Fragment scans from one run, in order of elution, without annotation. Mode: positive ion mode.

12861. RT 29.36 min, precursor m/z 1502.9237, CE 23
Peak m/z,Rel. Int.
1470.612,74
1380.448,70
1136.024,100
1009.308,81
826.463,85
435.485,78
250.531,73
228.961,80
225.364,67
222.590,63
213.544,69
183.229,69
164.602,65

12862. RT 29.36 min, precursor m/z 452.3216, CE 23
Peak m/z,Rel. Int.
394.698,84
322.077,65
155.833,100
110.979,73
88.978,95

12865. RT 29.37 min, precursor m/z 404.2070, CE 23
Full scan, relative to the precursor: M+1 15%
Peak m/z,Rel. Int.
375.980,26
228.969,100
147.889,28
60.058,27

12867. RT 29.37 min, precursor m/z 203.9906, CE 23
Peak m/z,Rel. Int.
203.991,100
100.099,14
97.961,14
51.063,20

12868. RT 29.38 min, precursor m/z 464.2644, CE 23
Peak m/z,Rel. Int.
446.016,86
311.296,85
284.705,100
228.964,96

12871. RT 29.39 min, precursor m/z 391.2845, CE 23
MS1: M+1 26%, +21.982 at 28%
Peak m/z,Rel. Int.
222.028,72
197.201,69
176.109,73
131.932,66
120.958,60
97.886,66
91.066,100
62.991,56

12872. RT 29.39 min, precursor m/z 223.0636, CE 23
Peak m/z,Rel. Int.
223.063,100
190.596,18
137.741,18
66.520,20
58.830,17

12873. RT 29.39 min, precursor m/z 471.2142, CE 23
Peak m/z,Rel. Int.
471.216,100
389.328,29
228.970,38
128.139,29
91.941,34

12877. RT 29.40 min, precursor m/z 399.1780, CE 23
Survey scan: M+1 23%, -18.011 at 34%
Peak m/z,Rel. Int.
399.177,100
228.968,3
214.115,2
92.961,2

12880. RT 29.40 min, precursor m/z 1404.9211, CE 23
Peak m/z,Rel. Int.
360.866,95
215.930,90
205.984,100
202.158,93

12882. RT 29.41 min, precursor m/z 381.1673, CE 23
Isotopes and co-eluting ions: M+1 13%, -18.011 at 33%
Peak m/z,Rel. Int.
381.167,100
366.855,6
142.010,6
72.086,5

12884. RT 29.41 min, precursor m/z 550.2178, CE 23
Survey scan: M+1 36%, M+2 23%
Peak m/z,Rel. Int.
483.418,15
383.395,16
351.188,13
228.969,100
208.074,13
90.918,14
78.964,13

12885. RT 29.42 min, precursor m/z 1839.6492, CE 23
Peak m/z,Rel. Int.
1717.032,87
1069.667,92
1013.297,94
555.516,78
516.739,92
485.155,100
355.297,87
328.930,91
247.802,79

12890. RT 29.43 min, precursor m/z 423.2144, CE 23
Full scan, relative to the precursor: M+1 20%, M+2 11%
Peak m/z,Rel. Int.
423.214,100
340.788,5
302.102,5
292.697,5
247.983,5
202.066,10
149.169,5
99.089,5
61.945,5

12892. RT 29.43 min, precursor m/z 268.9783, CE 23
Peak m/z,Rel. Int.
203.082,100
201.918,46
132.103,41
89.114,45

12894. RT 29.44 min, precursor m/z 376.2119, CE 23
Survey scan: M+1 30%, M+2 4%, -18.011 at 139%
Peak m/z,Rel. Int.
364.821,34
248.177,32
228.969,100
228.955,39
204.995,35
199.782,35
198.069,35
141.955,33
88.978,40
73.945,34
67.035,32

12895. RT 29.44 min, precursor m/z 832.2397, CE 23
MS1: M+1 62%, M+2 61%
Peak m/z,Rel. Int.
774.681,8
726.241,7
498.490,7
462.666,8
429.090,18
415.036,13
355.070,100
301.799,7
299.062,22
284.253,8
281.052,12
239.096,10
221.085,15
202.089,13
139.051,7

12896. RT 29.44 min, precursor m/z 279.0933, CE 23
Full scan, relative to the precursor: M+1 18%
Peak m/z,Rel. Int.
279.093,100
274.938,4
117.129,4
73.905,4

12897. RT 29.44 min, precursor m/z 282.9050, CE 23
Peak m/z,Rel. Int.
228.965,100
177.111,12
172.164,12
144.822,17
139.102,12
138.070,12
131.895,12
52.051,16

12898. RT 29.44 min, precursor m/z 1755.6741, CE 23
Peak m/z,Rel. Int.
1593.920,98
1229.258,90
687.732,85
622.127,88
565.803,100
279.581,89
194.936,87
187.176,83
181.574,82

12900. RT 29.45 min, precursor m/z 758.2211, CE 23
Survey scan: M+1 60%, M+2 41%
Peak m/z,Rel. Int.
758.222,8
636.932,5
581.765,7
503.108,59
438.201,5
429.088,63
415.036,41
359.029,32
355.071,44
341.018,8
299.062,100
295.102,11
288.771,5
281.051,44
239.095,19
228.969,7
225.043,9
221.084,25
209.830,5
202.089,9
190.237,5
167.056,9
149.045,6
119.990,5
89.079,6

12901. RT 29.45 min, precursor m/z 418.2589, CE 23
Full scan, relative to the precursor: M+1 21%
Peak m/z,Rel. Int.
336.653,44
241.722,52
237.598,52
228.962,100
117.645,50
107.261,45
88.978,65
60.316,49
52.380,57

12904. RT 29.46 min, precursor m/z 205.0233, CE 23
Peak m/z,Rel. Int.
205.023,100
202.089,15
109.972,8
88.978,10
62.036,8

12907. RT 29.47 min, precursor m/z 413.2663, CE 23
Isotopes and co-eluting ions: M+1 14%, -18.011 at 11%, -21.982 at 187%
Peak m/z,Rel. Int.
413.266,100
397.956,17
322.231,16
308.099,15
274.834,15
228.963,39
212.923,17
202.089,28
201.233,15
185.785,19
108.856,15
104.857,15
88.978,20
82.113,12
59.978,17

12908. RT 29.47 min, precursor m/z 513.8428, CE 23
Peak m/z,Rel. Int.
401.374,19
375.168,18
228.970,100
202.089,26
168.155,17
120.881,15
104.943,16
56.918,19

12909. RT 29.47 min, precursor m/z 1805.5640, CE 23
Peak m/z,Rel. Int.
1102.997,23
1053.735,26
1015.848,27
408.961,22
311.607,22
228.974,42
228.959,100
224.200,22
202.089,43
193.697,21

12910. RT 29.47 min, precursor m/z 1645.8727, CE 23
Peak m/z,Rel. Int.
1255.576,83
1230.907,100
1190.162,81
1152.833,83
211.728,76

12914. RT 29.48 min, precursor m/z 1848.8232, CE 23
Peak m/z,Rel. Int.
1816.393,63
977.257,63
850.342,59
574.819,77
465.541,75
389.785,100
228.969,79
179.245,58
151.615,58

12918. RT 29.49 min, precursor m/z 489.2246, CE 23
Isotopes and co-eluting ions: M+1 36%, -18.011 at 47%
Peak m/z,Rel. Int.
489.226,100
384.816,5
230.242,5
228.959,5
202.066,10
193.033,5
146.037,5
52.979,5

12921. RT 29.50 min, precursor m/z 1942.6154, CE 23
Peak m/z,Rel. Int.
1639.777,61
1443.926,62
1074.630,70
228.968,100
198.003,59
159.205,62

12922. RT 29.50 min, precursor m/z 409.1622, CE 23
Peak m/z,Rel. Int.
409.162,100
265.279,26
215.892,26
149.132,36

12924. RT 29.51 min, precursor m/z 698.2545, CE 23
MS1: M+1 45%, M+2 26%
Peak m/z,Rel. Int.
559.176,83
228.971,100
228.960,87
180.097,92
150.122,89
128.035,95
102.893,76
92.878,87

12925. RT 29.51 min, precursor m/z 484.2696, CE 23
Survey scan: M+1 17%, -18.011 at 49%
Peak m/z,Rel. Int.
484.276,98
427.396,42
353.320,44
261.263,43
228.964,100

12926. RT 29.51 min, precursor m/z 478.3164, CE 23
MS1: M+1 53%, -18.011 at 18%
Peak m/z,Rel. Int.
327.283,71
267.109,66
255.251,86
228.967,100

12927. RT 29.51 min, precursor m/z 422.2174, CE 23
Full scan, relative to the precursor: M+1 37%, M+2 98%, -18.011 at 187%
Peak m/z,Rel. Int.
255.239,100
172.788,90
98.067,97
91.895,84

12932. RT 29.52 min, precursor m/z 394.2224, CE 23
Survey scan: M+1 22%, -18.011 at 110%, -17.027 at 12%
Peak m/z,Rel. Int.
300.046,81
291.130,100
57.943,90

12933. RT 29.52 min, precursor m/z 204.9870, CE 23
Peak m/z,Rel. Int.
204.987,100
168.921,9
88.978,22
78.043,11

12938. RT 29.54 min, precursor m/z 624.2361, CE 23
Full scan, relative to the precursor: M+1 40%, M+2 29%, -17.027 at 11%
Peak m/z,Rel. Int.
467.035,73
446.823,77
270.792,69
202.307,61
147.463,68
144.773,63
98.358,100
88.572,74
84.461,66
73.731,66
67.763,66

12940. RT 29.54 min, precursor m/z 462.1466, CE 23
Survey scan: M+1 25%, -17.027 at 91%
Peak m/z,Rel. Int.
459.189,100
229.815,80
118.153,96

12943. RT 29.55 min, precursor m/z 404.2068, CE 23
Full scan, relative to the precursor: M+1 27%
Peak m/z,Rel. Int.
364.011,62
354.059,64
267.829,61
228.963,100
191.054,56
53.917,65

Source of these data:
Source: Homo sapiens
Mass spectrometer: Thermo Orbitrap Exploris 240
Material: cultured fibroblast cells
Strain: HFF-hTERT fibroblasts
Time: 24 hours post infection
Treatment: mock infection
Sample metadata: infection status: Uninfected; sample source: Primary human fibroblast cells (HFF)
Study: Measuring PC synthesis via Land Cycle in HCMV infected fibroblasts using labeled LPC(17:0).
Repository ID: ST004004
